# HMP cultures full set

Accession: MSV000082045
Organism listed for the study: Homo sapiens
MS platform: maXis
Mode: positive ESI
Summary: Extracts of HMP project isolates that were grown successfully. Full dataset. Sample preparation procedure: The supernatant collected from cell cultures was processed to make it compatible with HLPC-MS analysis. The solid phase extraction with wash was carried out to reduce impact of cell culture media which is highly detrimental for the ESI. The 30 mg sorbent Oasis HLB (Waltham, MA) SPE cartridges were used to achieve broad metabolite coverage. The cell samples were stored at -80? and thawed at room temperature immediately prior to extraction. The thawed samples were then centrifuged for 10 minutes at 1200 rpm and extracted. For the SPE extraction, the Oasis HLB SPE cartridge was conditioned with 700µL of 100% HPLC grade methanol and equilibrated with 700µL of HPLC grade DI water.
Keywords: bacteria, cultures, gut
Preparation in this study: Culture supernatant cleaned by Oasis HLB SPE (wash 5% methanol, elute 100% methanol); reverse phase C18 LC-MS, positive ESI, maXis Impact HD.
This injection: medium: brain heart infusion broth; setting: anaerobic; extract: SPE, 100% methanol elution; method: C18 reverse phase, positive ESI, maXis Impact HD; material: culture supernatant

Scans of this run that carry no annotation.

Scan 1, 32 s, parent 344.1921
idx	mass/charge	I(rel) [%]
1	84.047	14
2	84.082	8
3	86.098	9
4	101.072	6
5	102.050	8
6	116.073	100
7	117.076	5
8	118.088	21
9	127.088	15
10	129.105	16
11	155.085	9
12	175.121	6
13	177.087	4
14	181.101	24
15	187.113	79
16	188.112	6
17	188.134	4
18	199.112	5
19	201.129	42
20	202.133	7
21	209.100	26
22	210.101	4
23	226.128	5
24	227.109	30
25	228.176	4
26	229.122	36
27	244.136	31
28	245.126	6
29	246.193	9
30	252.179	6
31	254.157	5
32	326.190	9

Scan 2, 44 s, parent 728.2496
idx	mass/charge	I(rel) [%]
1	129.102	57
2	130.048	15
3	139.086	19
4	140.096	22
5	143.084	30
6	147.076	100
7	148.081	16
8	171.076	20
9	184.104	25
10	185.054	23
11	227.069	16
12	228.104	19
13	244.126	40
14	262.104	99
15	272.122	19
16	331.155	17
17	396.156	21
18	416.272	21
19	480.197	18
20	612.315	16
21	621.773	19
22	630.276	29
23	631.267	25
24	652.226	22
25	661.743	20
26	664.266	18
27	670.255	28
28	670.764	39
29	671.745	23
30	679.260	91
31	679.771	49
32	680.261	51
33	719.244	20
34	725.393	16
35	726.311	19
36	728.244	74

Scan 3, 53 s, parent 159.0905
idx	mass/charge	I(rel) [%]
1	90.051	3
2	92.048	2
3	105.067	2
4	106.989	3
5	114.093	3
6	115.052	6
7	116.059	1
8	116.976	1
9	117.058	12
10	118.063	1
11	128.951	2
12	130.042	2
13	130.063	14
14	131.071	4
15	132.077	19
16	132.100	2
17	135.939	1
18	135.967	2
19	142.064	15
20	152.997	1
21	159.089	100

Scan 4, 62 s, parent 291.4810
idx	mass/charge	I(rel) [%]
1	83.058	11
2	84.043	17
3	84.078	24
4	86.094	15
5	102.062	7
6	104.051	33
7	110.070	100
8	111.079	8
9	112.083	8
10	127.086	11
11	127.128	7
12	129.100	15
13	132.068	8
14	143.081	10
15	169.063	6
16	173.078	7
17	176.113	7
18	191.080	8
19	200.069	9
20	221.007	7
21	223.784	9
22	226.131	6
23	227.105	11
24	229.145	7
25	233.054	7
26	235.059	6
27	237.083	6
28	240.130	7
29	244.096	12
30	264.139	6
31	267.040	6
32	268.092	12
33	269.055	7
34	269.143	7
35	276.164	6

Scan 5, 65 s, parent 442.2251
idx	mass/charge	I(rel) [%]
1	84.084	15
2	86.058	46
3	86.095	52
4	110.068	16
5	120.079	18
6	129.066	15
7	129.102	17
8	147.074	17
9	159.077	15
10	171.076	37
11	187.107	13
12	189.119	15
13	190.244	13
14	197.129	34
15	209.111	32
16	213.121	16
17	225.126	18
18	226.127	17
19	227.100	43
20	230.113	67
21	245.113	33
22	246.117	16
23	272.165	15
24	298.175	21
25	303.180	13
26	310.146	12
27	326.163	46
28	327.173	22
29	328.160	16
30	337.146	20
31	350.189	37
32	350.693	22
33	361.178	21
34	398.682	50
35	416.225	100
36	417.225	23

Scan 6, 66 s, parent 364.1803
idx	mass/charge	I(rel) [%]
1	84.046	24
2	84.082	24
3	86.052	24
4	87.052	28
5	87.094	24
6	110.070	36
7	112.086	36
8	120.081	32
9	127.086	37
10	130.083	21
11	131.080	22
12	155.080	27
13	167.080	27
14	169.108	26
15	175.112	22
16	183.122	29
17	186.141	26
18	196.079	21
19	197.108	64
20	199.098	20
21	210.105	23
22	214.131	38
23	214.142	56
24	236.095	39
25	247.113	100
26	249.107	32
27	267.138	21
28	293.111	29
29	301.162	27
30	326.673	23
31	338.674	21
32	344.145	22
33	345.166	20
34	356.187	27
35	362.154	21
36	364.181	20

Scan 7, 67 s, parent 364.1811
idx	mass/charge	I(rel) [%]
1	86.057	34
2	100.957	24
3	103.056	22
4	110.071	51
5	120.079	78
6	139.096	24
7	142.051	22
8	142.100	57
9	152.081	28
10	155.080	22
11	159.007	21
12	167.078	21
13	168.074	25
14	169.104	20
15	170.014	28
16	178.131	22
17	180.102	27
18	183.112	24
19	214.132	32
20	215.137	22
21	217.133	46
22	219.125	22
23	228.144	23
24	246.139	22
25	247.109	100
26	250.136	22
27	251.154	21
28	252.100	21
29	257.066	25
30	279.033	27
31	283.097	28
32	297.153	26
33	299.145	22
34	304.097	23
35	320.956	32
36	331.225	21

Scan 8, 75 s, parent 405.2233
idx	mass/charge	I(rel) [%]
1	84.045	4
2	86.060	3
3	86.093	7
4	96.080	10
5	98.097	3
6	102.051	3
7	113.077	3
8	120.079	5
9	127.087	3
10	137.077	3
11	141.102	7
12	143.079	4
13	146.090	4
14	148.111	3
15	155.085	3
16	159.072	6
17	165.104	4
18	166.098	3
19	167.092	3
20	171.113	3
21	187.073	5
22	197.169	4
23	202.063	4
24	203.118	4
25	212.118	4
26	215.069	6
27	227.023	3
28	233.121	4
29	258.152	3
30	308.983	3
31	316.111	4
32	336.667	3
33	352.177	4
34	388.198	8
35	403.165	5
36	405.222	100

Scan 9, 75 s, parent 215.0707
idx	mass/charge	I(rel) [%]
1	84.043	6
2	84.080	13
3	125.026	4
4	131.922	3
5	133.949	5
6	155.075	10
7	156.106	5
8	160.008	4
9	199.088	9
10	203.067	4
11	215.072	100

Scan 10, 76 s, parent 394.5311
idx	mass/charge	I(rel) [%]
1	84.042	32
2	84.079	39
3	86.061	35
4	86.096	22
5	102.053	71
6	110.072	100
7	123.057	26
8	129.100	30
9	130.047	41
10	140.071	18
11	148.061	54
12	157.069	18
13	176.107	17
14	178.128	38
15	179.134	18
16	202.981	24
17	217.085	22
18	222.127	17
19	223.153	27
20	224.146	26
21	230.135	16
22	251.145	16
23	265.066	22
24	278.711	16
25	295.185	19
26	309.181	17
27	320.099	17
28	329.070	18
29	337.178	18
30	345.712	21
31	346.206	17
32	376.186	82
33	379.213	23
34	383.180	22
35	383.728	19
36	386.139	21

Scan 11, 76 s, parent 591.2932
idx	mass/charge	I(rel) [%]
1	84.077	7
2	101.070	7
3	110.068	31
4	111.071	7
5	129.101	10
6	139.007	7
7	140.004	7
8	143.083	13
9	148.057	20
10	157.095	10
11	171.077	8
12	178.132	28
13	185.023	7
14	198.979	8
15	223.155	22
16	235.096	8
17	239.128	7
18	240.132	15
19	251.148	14
20	259.134	8
21	277.151	7
22	302.154	9
23	317.151	9
24	332.138	26
25	361.199	7
26	362.176	10
27	367.707	11
28	431.209	11
29	460.253	15
30	474.251	22
31	517.771	17
32	518.271	7
33	518.825	10
34	588.262	11
35	589.285	12
36	591.293	100

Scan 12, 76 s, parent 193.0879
idx	mass/charge	I(rel) [%]
1	75.026	5
2	83.049	14
3	101.058	100
4	102.063	5
5	117.038	5
6	175.079	23
7	176.078	4
8	193.089	19
